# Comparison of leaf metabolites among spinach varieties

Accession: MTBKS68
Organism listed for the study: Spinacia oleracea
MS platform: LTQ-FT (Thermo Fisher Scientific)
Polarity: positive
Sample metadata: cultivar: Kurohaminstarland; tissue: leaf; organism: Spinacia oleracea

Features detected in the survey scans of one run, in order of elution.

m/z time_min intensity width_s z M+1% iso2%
390.281 43.13 1.0e5 6 - - -
758.585 43.13 9.3e4 93 1 39 -
780.586 43.13 7.8e4 108 - - -
954.597 43.13 7.8e4 12 - - -
780.554 43.23 3.5e6 84 1 44 10
778.539 43.23 1.7e6 79 1 42 -
758.571 43.23 8.4e5 136 1 45 11
378.035 43.23 3.9e5 184 - - -
955.621 43.23 2.7e5 110 - - -
235.181 43.23 1.8e5 16 1 23 -
390.278 43.23 1.1e5 76 2 40 -
390.281 43.25 8.5e4 6 2 52 -
781.576 43.25 8.5e4 101 - - -
779.509 43.28 7.0e4 94 - - -
1118.724 43.30 6.9e4 205 - - -
613.483 43.33 5.6e5 104 - - -
235.180 43.35 1.8e5 19 - - -
780.522 43.55 3.3e5 137 1 46 -
937.590 43.55 2.7e5 99 1 58 18
496.340 43.55 1.8e5 13 1 28 -
758.539 43.55 8.0e4 465 - - -
235.180 43.62 1.9e5 26 - - -
614.486 43.64 2.1e5 102 - - -
390.281 43.81 9.0e4 6 2 35 -
954.595 43.81 6.7e4 12 - - -
235.180 43.99 2.1e5 9 - - -
390.279 43.99 8.4e4 15 - - -
781.544 44.50 8.2e4 13 - - -
235.180 44.69 1.9e5 19 - - -
380.032 44.69 8.1e4 24 - - -
235.180 44.91 2.0e5 13 1 20 -
380.032 45.07 8.3e4 24 - - -
750.507 45.50 8.1e4 60 - - -
378.035 45.53 2.3e5 37 - - -
380.032 45.61 7.1e4 24 - - -
235.180 45.64 1.7e5 24 - - -
540.612 46.20 6.6e4 245 - - -
235.180 46.33 1.9e5 8 1 20 -
380.032 46.36 7.3e4 19 - - -
601.425 46.78 3.5e5 43 1 49 10
235.180 46.78 1.8e5 6 - - -
380.032 46.80 7.6e4 39 - - -
235.180 47.11 2.1e5 39 1 18 -
716.523 47.21 8.8e4 101 - - -
740.523 47.24 6.2e4 99 - - -
235.181 47.37 1.7e5 8 1 22 -
378.035 47.53 3.3e5 94 1 13 -
235.181 47.64 2.1e5 6 1 3 -
782.556 47.66 1.4e5 22 - - -
392.294 47.66 9.7e4 15 - - -
782.588 47.66 7.7e4 78 - - -
376.038 47.77 4.6e5 586 - - -
378.036 47.77 3.7e5 14 - - -
380.032 47.79 1.1e5 50 - - -
784.585 47.84 3.7e6 68 1 44 11
782.572 47.84 1.1e6 127 1 50 -
377.042 47.84 7.3e4 118 - - -
310.311 47.84 7.1e4 24 - - -
764.534 47.87 5.2e5 30 1 47 -
392.295 47.87 1.1e5 7 2 36 -
766.541 47.97 6.0e4 29 - - -
782.557 48.06 1.1e5 39 - - -
585.468 48.06 6.6e4 12 1 20 -
601.427 48.16 4.5e5 28 1 49 8
585.453 48.19 7.5e5 44 1 39 9
747.507 48.19 4.0e5 44 1 47 13
626.480 48.26 6.5e4 41 1 62 -
235.181 48.29 1.7e5 9 - - -
778.551 48.29 1.0e5 43 1 52 -
235.181 48.38 1.6e5 6 - - -
235.181 48.48 2.0e5 7 - - -
380.033 48.58 1.0e5 25 - - -
235.180 48.71 2.0e5 17 - - -
738.508 48.85 2.2e5 62 1 45 -
235.180 49.31 1.8e5 30 - - -
380.032 49.43 6.6e4 23 - - -
235.180 49.66 1.6e5 27 - - -
380.032 49.84 8.0e4 19 - - -
380.032 50.12 7.8e4 9 - - -
235.181 50.43 1.9e5 6 1 23 -
235.181 50.59 1.9e5 11 - - -
380.032 50.68 9.6e4 19 - - -
235.180 50.71 2.2e5 11 - - -
756.554 50.74 9.1e4 92 - - -
1139.653 50.74 6.8e4 253 1 63 -
235.180 50.87 2.6e5 15 1 19 -
619.436 50.87 1.4e5 11 1 41 -
377.041 50.90 6.2e4 21 - - -
235.180 51.15 2.7e5 28 - - -
607.273 51.38 3.4e5 30 1 43 -
1213.579 51.38 1.2e5 19 1 82 23
607.291 51.41 4.2e6 30 1 38 6
303.646 51.41 1.2e5 30 2 38 -
380.032 51.44 9.3e4 14 - - -
235.180 51.47 3.0e5 13 1 21 -
377.041 51.55 6.8e4 38 - - -
380.032 51.65 9.6e4 8 - - -
376.038 51.74 4.6e5 102 - - -
378.035 51.82 3.7e5 148 - - -
235.180 51.85 2.9e5 8 1 22 -
380.032 51.90 1.1e5 10 - - -
377.041 52.01 6.0e4 8 - - -
609.281 52.04 3.7e5 112 - - -
380.032 52.04 1.0e5 19 - - -
1124.682 52.07 1.0e5 159 1 38 -
401.284 52.19 6.2e4 12 1 36 -
235.180 52.31 2.9e5 48 1 20 -
1123.679 52.31 1.7e5 161 - - -
610.284 52.31 1.0e5 161 - - -
380.032 52.40 9.6e4 68 - - -
235.180 52.95 2.3e5 17 - - -
376.038 53.10 3.5e5 25 1 15 1
235.180 53.10 2.5e5 8 1 21 -
607.292 53.10 2.2e5 16 1 42 -
617.420 53.18 2.4e5 21 1 38 6
599.409 53.32 1.1e6 37 1 43 10
766.548 53.32 7.9e4 26 1 46 15
380.032 53.44 7.6e4 16 - - -
235.180 53.50 2.2e5 21 - - -
583.415 53.53 7.8e4 23 1 51 8
235.181 53.56 2.2e5 7 - - -
601.426 53.62 7.3e4 18 1 51 9
615.405 53.62 6.5e4 46 1 53 -
380.032 53.89 7.9e4 23 - - -
792.563 54.09 1.6e5 49 1 44 11
613.483 54.33 1.5e5 34 1 37 8
235.181 54.53 1.9e5 14 - - -
1123.678 54.67 1.2e5 33 1 72 23
235.180 54.74 2.1e5 17 1 2 -
378.035 55.06 5.1e5 44 1 14 20
235.180 55.06 2.9e5 24 1 21 -
540.612 55.06 1.8e5 16 3 77 -
377.041 55.06 9.9e4 58 - - -
540.616 55.28 7.9e4 15 - - -
380.032 55.92 1.5e5 32 - - -
378.035 55.98 5.0e5 36 - - -
235.180 56.01 2.8e5 20 - - -
377.041 56.07 8.3e4 14 - - -
378.035 56.34 4.6e5 9 - - -
235.180 56.52 3.0e5 31 1 20 -
378.035 56.55 5.1e5 29 - - -
380.032 56.55 1.5e5 40 - - -
235.180 56.85 2.9e5 13 - - -
